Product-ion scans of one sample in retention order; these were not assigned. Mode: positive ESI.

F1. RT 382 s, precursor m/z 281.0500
Intermediate [5 to 25%]:
206.0423 235.1741 205.1786 221.2758 109.1209 193.1404 217.0748 153.0115 264.2109 195.2242 150.1286 151.0342 140.9702 124.9909 169.1542
Dominant [over 25%]:
263.1664 207.0185 245.2155

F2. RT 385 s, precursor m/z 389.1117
Intermediate [5 to 25%]:
305.2461 273.9716 324.7047 149.1320
Dominant [over 25%]:
333.1031 371.2961

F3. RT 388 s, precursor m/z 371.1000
Minor [up to 5%]:
281.0519 339.0389 101.0597 299.0643 268.2637 320.8546 268.9789
Intermediate [5 to 25%]:
215.0834 159.0209
Dominant [over 25%]:
355.0706 285.0101 266.9994

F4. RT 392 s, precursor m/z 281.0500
Intermediate [5 to 25%]:
253.2960 205.0576 149.1821 143.1120 235.2167 179.1987 149.9795 169.1879 81.0977 137.1417 264.1086 221.2050 167.0145 111.0892 266.9139
Dominant [over 25%]:
263.2269 207.0966 206.1072

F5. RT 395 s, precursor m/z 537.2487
Dominant [over 25%]:
339.2518 343.2647 104.1071 319.2564 273.0322 184.0730 280.0371 392.2474 479.1903 461.8392 418.4542 337.1099 100.1374 211.2658 194.7722 483.3382 359.1717 461.4969

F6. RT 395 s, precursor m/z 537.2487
Minor [up to 5%]:
491.3733
Intermediate [5 to 25%]:
520.1795 518.5577 361.2853 501.3914 339.3307 343.3064 477.1634 379.2192 528.9500 504.1761 255.2496 437.3307 319.3176 500.6824
Dominant [over 25%]:
519.3884 479.2261 528.0746

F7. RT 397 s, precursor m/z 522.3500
Minor [up to 5%]:
104.1069 467.3921 111.0436 354.9243 504.3390 485.3988
Intermediate [5 to 25%]:
458.4074 486.4014 468.3914 504.4134 457.4043
Dominant [over 25%]:
184.0733 185.0771 186.0777

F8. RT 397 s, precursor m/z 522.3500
Minor [up to 5%]:
502.3121
Intermediate [5 to 25%]:
186.0149 485.3617 486.3424 457.3715 458.3450 467.3199 468.3466
Dominant [over 25%]:
504.3074 184.0215 185.0197 503.3443

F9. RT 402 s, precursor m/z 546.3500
Minor [up to 5%]:
124.9998 527.3337
Intermediate [5 to 25%]:
186.0778 546.3463 105.1102 528.3365
Dominant [over 25%]:
184.0735 104.1069 185.0772

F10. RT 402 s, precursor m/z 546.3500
Minor [up to 5%]:
526.3676 185.9913
Intermediate [5 to 25%]:
185.0246 529.3753
Dominant [over 25%]:
527.3165 528.2817 184.0216

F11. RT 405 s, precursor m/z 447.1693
Intermediate [5 to 25%]:
280.0883 411.3399 272.2082 223.9627 215.0575 216.1010 176.9059 402.3672
Dominant [over 25%]:
391.0094 392.0312 336.0788 335.0004 258.9478 430.2845 429.2512 412.2582 278.9974 222.9654

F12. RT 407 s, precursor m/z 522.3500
Minor [up to 5%]:
339.2802
Intermediate [5 to 25%]:
522.3463 105.1102 504.3357
Dominant [over 25%]:
184.0734 104.1069 185.0770 186.0778

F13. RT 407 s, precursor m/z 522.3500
Minor [up to 5%]:
502.2579
Intermediate [5 to 25%]:
185.0321 186.0159
Dominant [over 25%]:
504.2776 503.3007 184.0072

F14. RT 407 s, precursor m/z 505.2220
Minor [up to 5%]:
407.3022 104.0162 363.2775 362.2003 459.4162 403.3268 447.2007
Intermediate [5 to 25%]:
444.2191 469.4223 486.3831 468.3763 488.2835
Dominant [over 25%]:
445.1998 487.3216 446.1774

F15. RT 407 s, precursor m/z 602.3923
Minor [up to 5%]:
502.3300 457.2138 133.0862 439.2069 240.0992 584.3135 221.0054 385.2618 227.8647 269.2857 501.8671 93.9839
Intermediate [5 to 25%]:
486.2847 483.2474 602.3902 542.3155 266.0645
Dominant [over 25%]:
104.1068

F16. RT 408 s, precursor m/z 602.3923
Minor [up to 5%]:
584.4404 543.3691
Intermediate [5 to 25%]:
585.4511 593.9178
Dominant [over 25%]:
544.3195 542.2970

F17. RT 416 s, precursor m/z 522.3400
Minor [up to 5%]:
339.2811
Intermediate [5 to 25%]:
105.1101 504.3352
Dominant [over 25%]:
184.0733 104.1068 185.0769 522.3459 186.0777

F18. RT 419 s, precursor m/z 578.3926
Minor [up to 5%]:
280.2641 561.4252
Intermediate [5 to 25%]:
147.0240 165.1080 541.5164 542.4319 279.1242 403.3232 349.4196 211.1025 182.9625 421.3856 263.2445 355.2189 193.1473
Dominant [over 25%]:
559.4312 560.4640 520.3765

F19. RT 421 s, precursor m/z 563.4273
Minor [up to 5%]:
283.1880
Intermediate [5 to 25%]:
247.1671
Dominant [over 25%]:
339.2507 563.4284

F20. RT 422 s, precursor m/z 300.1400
Minor [up to 5%]:
185.1541 257.3155 255.1587 265.1582 179.0958
Intermediate [5 to 25%]:
205.0383 228.9057 137.0438 276.9460 239.2900 258.2433 220.2437
Dominant [over 25%]:
282.1730 264.1411 283.1886

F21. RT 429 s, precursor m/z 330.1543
Minor [up to 5%]:
289.1615 252.2293 169.1546 320.2583
Intermediate [5 to 25%]:
312.2343 313.3365 270.2457 207.9308 258.1476 165.1355 145.1180 303.1701 271.1682 272.2163
Dominant [over 25%]:
207.0904 268.2334 269.2460 185.9716

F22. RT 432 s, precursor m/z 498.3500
Minor [up to 5%]:
480.3340 104.1068
Intermediate [5 to 25%]:
498.3447
Dominant [over 25%]:
184.0733 185.0770 186.0777

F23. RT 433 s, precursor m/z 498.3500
Minor [up to 5%]:
478.3478 124.9877
Intermediate [5 to 25%]:
186.0122
Dominant [over 25%]:
480.2974 184.0059 185.0084 479.3135

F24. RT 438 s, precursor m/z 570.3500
Minor [up to 5%]:
258.1101
Intermediate [5 to 25%]:
570.3554 510.2680 511.2700 552.3452
Dominant [over 25%]:
184.0734 104.1069

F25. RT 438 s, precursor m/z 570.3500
Minor [up to 5%]:
551.6898 509.3935
Intermediate [5 to 25%]:
184.0128 553.3851 510.2521 511.2424 371.2289
Dominant [over 25%]:
552.3506

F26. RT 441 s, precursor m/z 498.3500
Minor [up to 5%]:
105.1100
Intermediate [5 to 25%]:
498.3460 104.1068 480.3349
Dominant [over 25%]:
184.0734 185.0770 186.0777

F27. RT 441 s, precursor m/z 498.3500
Minor [up to 5%]:
478.2670
Intermediate [5 to 25%]:
479.3030
Dominant [over 25%]:
480.2663 184.0243 185.0040 185.9951

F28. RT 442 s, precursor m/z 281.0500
Intermediate [5 to 25%]:
207.0349 206.0130 262.2097 193.0577 155.1775 123.0965 151.0444 137.0450 221.0855 246.1343 177.1012 169.0601 235.0642 111.0974 83.0445 197.0625
Dominant [over 25%]:
263.2326 245.1638

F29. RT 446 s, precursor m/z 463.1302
Minor [up to 5%]:
291.1199 409.1471 395.1980 405.1832 191.0553 333.2681 417.3839 251.2251 164.9849 307.2828 312.2132
Intermediate [5 to 25%]:
446.1548 427.3077 444.3432 403.3176 361.1226 297.1120
Dominant [over 25%]:
445.2524

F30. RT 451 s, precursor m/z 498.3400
Minor [up to 5%]:
106.1105 315.2797
Intermediate [5 to 25%]:
105.1102 480.3351
Dominant [over 25%]:
184.0733 104.1068 185.0769 498.3459 186.0777

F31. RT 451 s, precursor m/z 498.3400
Minor [up to 5%]:
105.0323
Intermediate [5 to 25%]:
185.0269 104.0486 186.0129 478.3561
Dominant [over 25%]:
480.2938 479.3135 184.0158

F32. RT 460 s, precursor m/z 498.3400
Minor [up to 5%]:
315.2799
Intermediate [5 to 25%]:
105.1102 480.3354
Dominant [over 25%]:
184.0733 104.1068 185.0770 498.3462 186.0778

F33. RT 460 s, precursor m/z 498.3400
Minor [up to 5%]:
478.2733
Intermediate [5 to 25%]:
183.9886 479.3105 184.9937 186.0052 104.0056
Dominant [over 25%]:
480.2672

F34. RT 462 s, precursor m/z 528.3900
Minor [up to 5%]:
469.2940 383.0403 490.0746 265.8595 397.1826 211.1238 413.3212 259.3080 228.0868
Intermediate [5 to 25%]:
510.3831
Dominant [over 25%]:
184.0732 104.1068

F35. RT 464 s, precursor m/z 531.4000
Minor [up to 5%]:
348.3383
Intermediate [5 to 25%]:
105.1102 513.3948
Dominant [over 25%]:
184.0734 104.1069 185.0770 531.4056 186.0778

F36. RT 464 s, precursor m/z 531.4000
Minor [up to 5%]:
186.0132 511.4039
Intermediate [5 to 25%]:
184.0328 185.0131
Dominant [over 25%]:
513.3724 512.4061

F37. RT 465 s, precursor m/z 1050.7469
Minor [up to 5%]:
523.3588 530.4012 124.9998 258.1103
Intermediate [5 to 25%]:
511.3890 504.3456
Dominant [over 25%]:
184.0734 104.1069 529.3995 522.3561

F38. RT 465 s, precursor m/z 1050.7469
Minor [up to 5%]:
528.4019 523.2018 991.4861
Intermediate [5 to 25%]:
632.3942 625.3677 504.2515 511.2773 543.2823 536.2745
Dominant [over 25%]:
522.2527 529.2862

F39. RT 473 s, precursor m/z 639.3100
Minor [up to 5%]:
393.0866 337.0234 338.0266 471.1243 525.1753
Intermediate [5 to 25%]:
582.2460 639.3120 526.1843 394.0899 395.0915
Dominant [over 25%]:
583.2487 527.1863

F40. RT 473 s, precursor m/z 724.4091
Intermediate [5 to 25%]:
594.3215 666.2999 479.2815 620.9716 629.2429 663.3635 664.4383 707.5402 646.5821 705.4695 688.7147 639.4099 545.3270 593.4794
Dominant [over 25%]:
637.2968 638.2418 706.8626 659.2783

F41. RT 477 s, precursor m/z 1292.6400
Minor [up to 5%]:
1234.1154
Intermediate [5 to 25%]:
656.3942 655.4790 1130.0885 947.5705 1087.4641
Dominant [over 25%]:
974.6453

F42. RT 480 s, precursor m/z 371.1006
Minor [up to 5%]:
339.0388 268.9778
Intermediate [5 to 25%]:
281.0516 299.0638 149.0451
Dominant [over 25%]:
285.0098 355.0702 266.9991

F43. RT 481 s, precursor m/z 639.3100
Minor [up to 5%]:
393.0872 338.0267 337.0243 471.1230 339.0287 470.1157
Intermediate [5 to 25%]:
582.2460 639.3125 526.1846 394.0898 395.0915
Dominant [over 25%]:
583.2490 527.1866

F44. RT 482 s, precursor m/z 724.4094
Intermediate [5 to 25%]:
603.2432 665.3890 690.5654 385.1335
Dominant [over 25%]:
706.3340 688.5367 639.3648 707.3531 638.3740 666.5415 637.2590 621.1500 692.4081 664.6973 565.4518 494.9562 384.2394 594.3074

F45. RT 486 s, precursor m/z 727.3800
Minor [up to 5%]:
557.2034 184.0726
Intermediate [5 to 25%]:
727.3889 369.1825 670.3420
Dominant [over 25%]:
669.3322 613.2689

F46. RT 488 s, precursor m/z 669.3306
Minor [up to 5%]:
383.1991 339.1729 501.1457 189.0317 227.0476 353.1888 314.1245
Intermediate [5 to 25%]:
614.2744 181.0266 283.1100 370.1866 558.2109 245.0945
Dominant [over 25%]:
369.1834 613.2702 557.2081 669.3331 313.1208

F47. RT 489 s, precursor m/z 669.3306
Intermediate [5 to 25%]:
557.1895 369.1862
Dominant [over 25%]:
613.2402

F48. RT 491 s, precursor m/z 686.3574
Intermediate [5 to 25%]:
505.1295 571.4027 387.0613 176.9524 623.1172 677.2947 490.7762 191.7711 611.0919 338.7974 573.4895 164.1461
Dominant [over 25%]:
386.2105 401.2092 184.0731 230.0924 104.1070 468.1357

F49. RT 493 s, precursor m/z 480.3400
Minor [up to 5%]:
326.2733 419.1601 471.9030 104.9723 445.3228
Intermediate [5 to 25%]:
183.9868 421.2623 124.9277 461.2353 463.2558 420.1798
Dominant [over 25%]:
462.2265 240.0569 104.0250 339.2127 180.9175

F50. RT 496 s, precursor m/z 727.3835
Intermediate [5 to 25%]:
557.2146 481.6648 313.1238 284.0546 171.8723 104.0554 375.0861 322.2308 645.8641 611.2497
Dominant [over 25%]:
669.3324 613.2678 369.1823

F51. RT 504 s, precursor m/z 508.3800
Minor [up to 5%]:
489.2856 448.2683 491.3630
Intermediate [5 to 25%]:
490.2935 183.9530 431.2094 449.2112
Dominant [over 25%]:
104.0269

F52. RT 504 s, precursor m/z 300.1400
Minor [up to 5%]:
195.1256 285.2642 199.1883 226.1944 197.7978
Intermediate [5 to 25%]:
168.0760 272.2742 241.0767 179.9633 240.1851 265.2108 203.1778 169.1964 135.0630 212.1414
Dominant [over 25%]:
282.2927 283.2664

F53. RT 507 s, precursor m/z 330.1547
Minor [up to 5%]:
253.2502 168.8483 271.1336 124.0550 212.0753 309.6615
Intermediate [5 to 25%]:
186.0750 272.2692 269.2568 311.2751 312.1247 145.1244 256.2019 269.9861 258.2051
Dominant [over 25%]:
207.0353 313.2752 268.2026

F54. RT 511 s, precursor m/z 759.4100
Minor [up to 5%]:
661.4363 301.1562 645.3008 185.0763
Intermediate [5 to 25%]:
184.0734 245.0939 371.1992 241.0630
Dominant [over 25%]:
401.2089 701.3589

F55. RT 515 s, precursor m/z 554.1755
Minor [up to 5%]:
298.1816 411.3850
Intermediate [5 to 25%]:
535.5026 313.0772 495.3683 297.2027 295.1904 494.2240 493.2876 296.0906 315.1482 517.3695 468.9815 223.0430
Dominant [over 25%]:
371.0112 537.4173 536.4212 519.1415

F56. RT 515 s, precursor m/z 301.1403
Minor [up to 5%]:
240.2329
Dominant [over 25%]:
301.1436

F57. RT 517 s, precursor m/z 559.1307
Minor [up to 5%]:
403.4738 542.1925
Intermediate [5 to 25%]:
549.9398 522.3367 447.3611 417.3814 475.3317 505.3739 415.2657 377.2826 499.2314 397.3764 411.3694 305.2739 463.3479
Dominant [over 25%]:
541.3894 523.4802 540.3930

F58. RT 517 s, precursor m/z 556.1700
Intermediate [5 to 25%]:
495.2690 496.2220 498.3794 303.1580 497.2825 508.6982 489.9071 520.2242 510.2973 532.9423
Dominant [over 25%]:
539.3492 372.9962 538.4511 537.4801 371.1924 299.2187 372.0556 519.2593

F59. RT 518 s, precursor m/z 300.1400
Intermediate [5 to 25%]:
243.2592 226.7991 284.2149 97.0758 219.2690 263.9384 128.0955 291.7132 257.2196 254.1257 209.1097 152.0117 268.1648 225.0431 290.9258 240.0820
Dominant [over 25%]:
283.2707 282.3109

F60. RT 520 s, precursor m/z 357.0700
Minor [up to 5%]:
297.1190 340.1748 316.2185 296.2209 247.2652
Intermediate [5 to 25%]:
268.0623 267.0122 284.9350 286.1175 341.0895 270.0152 271.0757
Dominant [over 25%]:
269.0005 286.9891

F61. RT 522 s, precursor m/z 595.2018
Minor [up to 5%]:
423.0717 481.3161 463.3589 578.3663 405.4155 586.7970 391.2880 560.3342 317.2033 461.2222 563.2868 497.3335
Intermediate [5 to 25%]:
559.4217 535.2848 576.4184 579.0461 373.0748
Dominant [over 25%]:
577.3982

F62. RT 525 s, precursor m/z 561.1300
Minor [up to 5%]:
543.4797 419.3864 449.3633 405.3739 542.4613 321.2805 525.4670 293.2490 95.0857 279.2311 463.3727 307.2649
Dominant [over 25%]:
561.1303

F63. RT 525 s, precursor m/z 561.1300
Intermediate [5 to 25%]:
524.5138 449.3351 431.3943 417.4138 419.4437 405.3468 463.3131 433.3661 391.4045 435.3154 445.3841 293.2464 329.3105 279.2513 403.3505
Dominant [over 25%]:
543.3889 525.5018 542.3688

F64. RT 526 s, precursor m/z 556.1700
Dominant [over 25%]:
497.3017 469.5672 112.8794 460.3898 184.8295 108.0591 270.7560 115.0570 117.0292 201.1574 285.7826

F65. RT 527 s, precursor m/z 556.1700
Intermediate [5 to 25%]:
537.5046 340.2743 547.4301 453.3098 521.4244 275.2691 259.3046 316.3572 295.2390 466.2701 536.5004
Dominant [over 25%]:
539.4034 538.4269 373.1884 371.2237 313.1176 497.1952 372.1606

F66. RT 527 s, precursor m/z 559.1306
Minor [up to 5%]:
457.3071
Intermediate [5 to 25%]:
522.5897 447.2984 461.4001 499.3494 445.3290 443.3312 389.2478 417.3204 489.4003 475.3329 513.4202 411.3138 314.1488
Dominant [over 25%]:
541.3939 523.4111 540.4490 550.0184

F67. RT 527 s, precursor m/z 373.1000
Minor [up to 5%]:
301.0614 322.9993 151.0416 257.7626 164.1090 292.7943 248.0966
Intermediate [5 to 25%]:
285.0102 286.0107 266.9955 283.2621 283.0493 267.9990
Dominant [over 25%]:
357.0677 287.0070 268.9963

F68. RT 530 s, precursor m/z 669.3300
Minor [up to 5%]:
245.0939 339.1725 383.1988
Intermediate [5 to 25%]:
313.1202 283.1096 181.0263
Dominant [over 25%]:
613.2693 669.3320 369.1830 557.2072

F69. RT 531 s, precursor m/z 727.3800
Intermediate [5 to 25%]:
641.6700 691.3402 710.2905 666.3967 629.2993 607.3750 639.2011 653.3628 645.5557 597.1567 399.1973 555.4486 529.4385
Dominant [over 25%]:
669.0950 327.2330 667.3938 709.3816 642.4515

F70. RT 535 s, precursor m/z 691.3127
Minor [up to 5%]:
357.1402 625.5981 632.4701 617.4220 571.2291
Intermediate [5 to 25%]:
674.4065 673.5151 327.2455 633.4667 184.9200 672.6478 631.5085 655.1422 635.2961 413.2134 605.9468 661.4312
Dominant [over 25%]:
184.0124

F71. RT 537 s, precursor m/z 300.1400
Minor [up to 5%]:
217.8065 240.1635 97.9546 243.1838 165.1981 271.1001 101.9568 131.0081 254.1893 142.0976 265.1035
Intermediate [5 to 25%]:
264.2175 226.1897 257.1495 81.0008
Dominant [over 25%]:
283.3444

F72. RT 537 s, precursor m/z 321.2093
Minor [up to 5%]:
304.0403 177.2089 264.0142 135.0258 137.1512 237.2326 251.0829
Intermediate [5 to 25%]:
275.2390 263.0850 261.2258 233.1502 279.0710 194.9391 209.0070 205.2342 265.1438 113.1437
Dominant [over 25%]:
303.2357

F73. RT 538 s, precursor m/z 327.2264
Intermediate [5 to 25%]:
285.2201 197.1548 137.0114 295.2327 268.1862 133.1030 265.2107 283.1185 122.9867 253.2820 194.9206 291.1760 175.1269 266.2497 281.2574
Dominant [over 25%]:
309.0734 250.9881 267.2048

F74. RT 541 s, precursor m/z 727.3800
Intermediate [5 to 25%]:
546.3940 328.1145 524.4163 309.2128 555.2504 623.8862 184.0678 692.5844
Dominant [over 25%]:
327.2352 709.5427 668.4466 669.4531 710.4789 667.4468 547.3965 698.5294 691.5606 653.4325

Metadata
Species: Homo sapiens
Acquired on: LTQ Velos ETD
Method: LC-MS/MS lipidomics, positive mode
Material: blood plasma
Clinical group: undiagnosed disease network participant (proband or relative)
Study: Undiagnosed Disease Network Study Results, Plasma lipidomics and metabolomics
